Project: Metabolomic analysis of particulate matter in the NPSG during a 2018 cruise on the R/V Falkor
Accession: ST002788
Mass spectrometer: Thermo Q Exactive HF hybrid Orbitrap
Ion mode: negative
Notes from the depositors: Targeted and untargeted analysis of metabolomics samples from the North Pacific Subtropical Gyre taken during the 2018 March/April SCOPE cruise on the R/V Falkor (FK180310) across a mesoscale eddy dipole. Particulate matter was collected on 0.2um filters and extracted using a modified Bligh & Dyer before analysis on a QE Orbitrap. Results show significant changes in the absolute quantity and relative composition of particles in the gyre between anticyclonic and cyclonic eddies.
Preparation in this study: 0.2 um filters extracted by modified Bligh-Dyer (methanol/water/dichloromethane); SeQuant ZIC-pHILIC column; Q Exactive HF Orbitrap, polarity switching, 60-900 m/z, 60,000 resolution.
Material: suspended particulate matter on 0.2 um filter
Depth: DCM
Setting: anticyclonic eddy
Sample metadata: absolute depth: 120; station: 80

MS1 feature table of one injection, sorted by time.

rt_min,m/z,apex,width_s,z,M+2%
3.88,351.166,8.5e4,5,-,-
3.90,157.015,2.2e5,36,-,-
3.90,154.086,1.2e5,7,-,-
3.90,166.050,1.1e5,23,-,-
3.90,121.065,9.8e4,16,-,-
3.91,150.066,2.9e5,9,-,-
3.91,146.071,1.1e5,6,-,-
3.93,134.035,2.7e5,14,-,-
3.93,99.019,1.6e5,30,-,-
3.93,239.140,1.5e5,27,-,-
3.93,285.135,1.2e5,6,-,-
3.94,65.013,5.6e5,5,-,-
3.96,93.000,3.9e5,13,-,-
3.96,203.056,1.5e5,12,-,-
3.96,127.075,1.4e5,54,-,-
3.97,114.935,5.3e5,4,-,-
3.97,215.165,1.6e5,46,-,-
3.97,205.108,1.4e5,8,-,-
3.97,84.989,9.1e4,10,-,-
3.99,213.113,1.2e5,9,-,-
3.99,562.875,1.1e5,10,-,-
3.99,193.071,1.0e5,8,-,-
4.00,155.071,2.3e5,62,-,-
4.00,349.187,1.8e5,5,-,-
4.00,167.071,1.1e5,5,-,-
4.02,277.166,1.7e5,79,-,-
4.02,125.060,1.3e5,32,-,-
4.02,156.942,1.2e5,16,-,-
4.02,359.172,9.3e4,4,-,-
4.03,60.967,5.5e5,5,-,-
4.03,61.027,2.7e5,16,-,-
4.03,60.979,1.5e5,18,-,-
4.05,154.946,3.4e5,62,-,-
4.05,229.072,1.0e5,16,-,-
4.06,180.093,2.0e5,15,-,-
4.06,217.071,1.8e5,55,-,-
4.06,83.049,1.8e5,128,-,-
4.06,161.045,1.7e5,38,-,-
4.06,178.080,1.3e5,21,-,-
4.06,313.129,1.2e5,10,-,-
4.08,325.185,1.4e5,30,-,-
4.09,123.044,1.2e5,7,-,-
4.09,153.091,9.0e4,13,-,-
4.11,139.075,1.4e5,23,-,-
4.11,137.940,1.2e5,39,-,-
4.11,357.192,1.0e5,10,-,-
4.13,244.985,1.4e5,7,-,-
4.13,158.007,1.2e5,44,-,-
4.14,280.983,1.7e5,25,-,-
4.14,185.045,1.3e5,31,-,-
4.16,245.139,1.8e5,37,-,-
4.16,247.082,1.4e5,9,-,-
4.16,365.182,1.3e5,13,-,-
4.17,114.935,6.4e5,15,-,-
4.17,189.113,1.1e5,19,-,-
4.17,167.071,9.0e4,9,-,-
4.19,215.129,1.1e5,19,-,-
4.20,65.013,2.4e5,12,-,-
4.20,301.129,1.6e5,21,-,-
4.20,200.173,1.6e5,153,-,-
4.22,82.029,4.9e5,7,-,-
4.22,65.997,4.0e5,7,-,-
4.22,61.027,2.7e5,12,-,-
4.22,163.062,2.5e5,7,-,-
4.22,138.066,2.5e5,6,-,-
4.22,111.055,2.3e5,15,-,-
4.22,287.114,2.1e5,31,-,-
4.22,110.035,1.8e5,5,-,-
4.22,137.035,1.6e5,5,-,-
4.22,389.182,1.4e5,9,-,-
4.22,186.078,1.3e5,20,-,-
4.22,313.129,1.1e5,6,-,-
4.22,133.051,1.0e5,6,-,-
4.23,60.974,1.9e5,27,-,-
4.23,449.240,1.2e5,10,-,-
4.25,393.213,1.4e5,24,-,-
4.25,261.135,1.3e5,15,-,-
4.25,293.161,1.2e5,5,-,-
4.25,318.165,8.5e4,5,-,-
4.28,60.870,6.8e5,9,-,-
4.28,64.000,1.5e5,13,-,-
4.28,293.125,1.3e5,16,-,-
4.29,156.942,1.2e5,9,-,-
4.29,189.040,1.2e5,7,-,-
4.29,297.153,1.0e5,5,-,-
4.31,60.967,5.8e5,10,-,-
4.32,290.133,1.7e5,19,-,-
4.32,105.935,1.3e5,8,-,-
4.34,319.140,1.3e5,40,-,-
4.34,389.218,9.6e4,8,-,-
4.37,111.019,2.0e5,38,-,-
4.37,119.034,1.7e5,42,-,-
4.37,131.035,1.2e5,9,-,-
4.37,205.160,9.5e4,6,-,-
4.38,61.010,2.1e5,12,-,-
4.38,114.019,1.7e5,18,-,-
4.38,562.874,1.7e5,16,-,-
4.38,359.172,1.4e5,27,-,-
4.38,293.124,1.4e5,6,-,-
4.38,243.062,1.2e5,10,-,-
4.38,185.118,1.1e5,8,-,-
4.38,199.061,1.0e5,16,-,-
4.40,114.935,6.9e5,25,-,-
4.40,80.916,9.7e4,8,-,-
4.41,61.009,1.7e5,40,-,-
4.41,433.245,1.2e5,11,-,-
4.41,229.071,1.1e5,6,-,-
4.43,138.019,1.8e5,36,-,-
4.43,117.055,1.4e5,17,-,-
4.44,127.039,4.4e5,126,-,-
4.44,127.075,1.4e5,47,-,-
4.44,191.092,1.4e5,34,-,-
4.46,345.156,1.7e5,26,-,-
4.46,115.003,1.7e5,80,-,-
4.46,301.129,1.5e5,15,-,-
4.46,299.114,1.4e5,23,-,-
4.46,205.108,1.2e5,16,-,-
4.47,140.965,2.1e5,87,-,-
4.47,213.113,1.1e5,5,-,-
4.49,299.150,1.4e5,13,-,-
4.49,124.998,1.3e5,76,-,-
4.49,153.091,1.2e5,21,-,-
4.49,100.039,1.2e5,9,-,-
4.50,317.161,5.1e5,123,-,-
4.50,336.328,1.6e5,14,-,-
4.52,290.133,1.4e5,8,-,-
4.52,227.092,1.4e5,24,-,-
4.52,180.957,1.2e5,13,-,-
4.53,130.040,3.2e5,5,-,-
4.53,128.034,1.6e5,6,-,-
4.53,158.007,1.2e5,18,-,-
4.55,96.008,1.8e5,108,-,-
4.55,329.161,1.5e5,17,-,-
4.55,227.346,1.5e5,10,-,-
4.55,287.150,1.4e5,5,-,-
4.55,261.098,1.2e5,13,-,-
4.55,274.138,1.1e5,10,-,-
4.55,150.055,9.4e4,8,-,-
4.56,301.166,1.7e5,15,-,-
4.56,105.935,1.3e5,9,-,-
4.56,125.060,1.1e5,15,-,-
4.58,61.027,2.7e5,22,-,-
4.58,156.942,1.1e5,7,-,-
4.61,151.039,1.2e5,25,-,-
4.61,123.044,1.0e5,11,-,-
4.63,82.040,4.9e5,5,-,-
4.63,121.051,4.4e5,5,-,-
4.63,105.045,4.0e5,11,-,-
4.63,163.062,3.8e5,5,-,-
4.63,123.055,3.7e5,5,-,-
4.63,150.066,2.7e5,10,-,-
4.63,95.024,1.8e5,10,-,-
4.63,138.066,1.5e5,15,-,-
4.64,146.965,3.9e5,12,-,-
4.64,60.974,1.6e5,11,-,-
4.64,63.991,1.5e5,7,-,-
4.64,389.182,1.3e5,27,-,-
4.64,122.060,9.5e4,5,-,-
4.66,235.954,2.0e5,28,-,-
4.66,325.184,1.5e5,9,-,-
4.66,180.957,1.4e5,42,-,-
4.66,72.008,1.0e5,6,-,-
4.67,365.182,1.1e5,10,-,-
4.69,280.983,1.4e5,6,-,-
4.69,285.135,1.2e5,25,-,-
4.70,61.027,2.6e5,11,-,-
4.70,128.034,1.6e5,23,-,-
4.70,161.045,1.2e5,22,-,-
4.70,225.113,1.2e5,7,-,-
4.70,249.098,1.2e5,6,-,-
4.72,283.119,1.1e5,9,-,-
4.72,154.086,1.0e5,7,-,-
4.73,84.008,2.3e5,37,-,-
4.73,344.979,8.6e4,11,-,-
4.75,82.029,5.5e5,4,-,-
4.75,92.024,4.4e5,5,-,-
4.75,65.997,4.4e5,5,-,-
4.75,123.055,2.7e5,8,-,-
4.75,150.066,2.3e5,7,-,-
4.75,100.039,1.8e5,9,-,-
4.75,137.035,1.4e5,12,-,-
4.75,158.007,1.1e5,13,-,-
4.75,183.102,9.9e4,7,-,-
4.76,171.067,3.7e5,13,-,-
4.76,118.040,3.5e5,5,-,-
4.76,157.050,2.9e5,10,-,-
4.76,562.874,1.5e5,25,-,-
4.76,244.985,1.2e5,14,-,-
4.76,261.135,1.2e5,9,-,-
4.76,349.187,1.2e5,9,-,-
4.78,405.213,1.3e5,7,-,-
4.79,319.140,1.5e5,6,-,-
4.79,331.140,1.4e5,6,-,-
4.81,185.118,1.6e5,46,-,-
4.81,243.087,1.4e5,11,-,-
4.82,60.974,1.8e5,15,-,-
4.82,215.165,1.2e5,29,-,-
4.82,215.837,1.2e5,11,-,-
4.84,60.869,6.1e5,4,-,-
4.84,167.071,1.1e5,10,-,-
